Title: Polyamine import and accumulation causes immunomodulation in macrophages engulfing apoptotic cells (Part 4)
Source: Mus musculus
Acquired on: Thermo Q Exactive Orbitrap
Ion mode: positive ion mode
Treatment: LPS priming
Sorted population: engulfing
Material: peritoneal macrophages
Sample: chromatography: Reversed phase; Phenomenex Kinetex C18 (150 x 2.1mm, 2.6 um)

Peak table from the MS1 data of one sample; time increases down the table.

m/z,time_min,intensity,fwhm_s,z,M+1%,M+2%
183.985,0.58,3.2e5,2,-,-,-
153.993,0.58,3.1e5,2,-,-,-
140.962,0.58,3.0e5,2,-,-,-
250.972,0.58,2.8e5,3,-,-,-
248.900,0.58,2.8e5,2,-,-,-
177.979,0.58,2.7e5,2,-,-,-
116.036,0.58,2.6e5,3,-,-,-
417.845,0.58,2.6e5,1,-,-,-
100.932,0.58,2.5e5,2,-,-,-
82.023,0.58,2.4e5,2,-,-,-
230.889,0.58,2.2e5,2,-,-,-
285.893,0.58,2.1e5,2,-,-,-
201.990,0.58,2.1e5,4,-,-,-
370.103,0.58,2.1e5,2,-,-,-
276.896,0.58,1.9e5,3,-,-,-
155.987,0.58,1.7e5,2,-,-,-
117.028,0.58,1.6e5,2,-,-,-
85.089,0.58,1.6e5,3,-,-,-
114.559,0.58,1.5e5,2,-,-,-
176.092,0.58,1.5e5,2,-,-,-
130.977,0.58,1.2e5,2,-,-,-
147.989,0.58,1.2e5,3,-,-,-
253.010,0.58,1.2e5,2,-,-,-
152.036,0.59,1.3e6,2,1,13,-
94.547,0.59,1.2e6,2,-,-,-
164.067,0.59,1.1e6,2,-,-,-
116.002,0.59,1.1e6,3,-,-,-
124.041,0.59,1.0e6,2,-,-,-
104.031,0.59,9.1e5,2,-,-,-
82.014,0.59,6.7e5,2,-,-,-
205.437,0.59,6.7e5,3,3,23,-
107.031,0.59,6.4e5,2,-,-,-
98.014,0.59,6.3e5,2,-,-,-
208.039,0.59,6.3e5,3,-,-,-
185.023,0.59,6.1e5,3,-,-,-
169.046,0.59,5.8e5,3,-,-,-
307.652,0.59,5.5e5,3,-,-,-
255.938,0.59,5.4e5,2,-,-,-
161.029,0.59,4.8e5,2,-,-,-
296.964,0.59,4.7e5,2,-,-,-
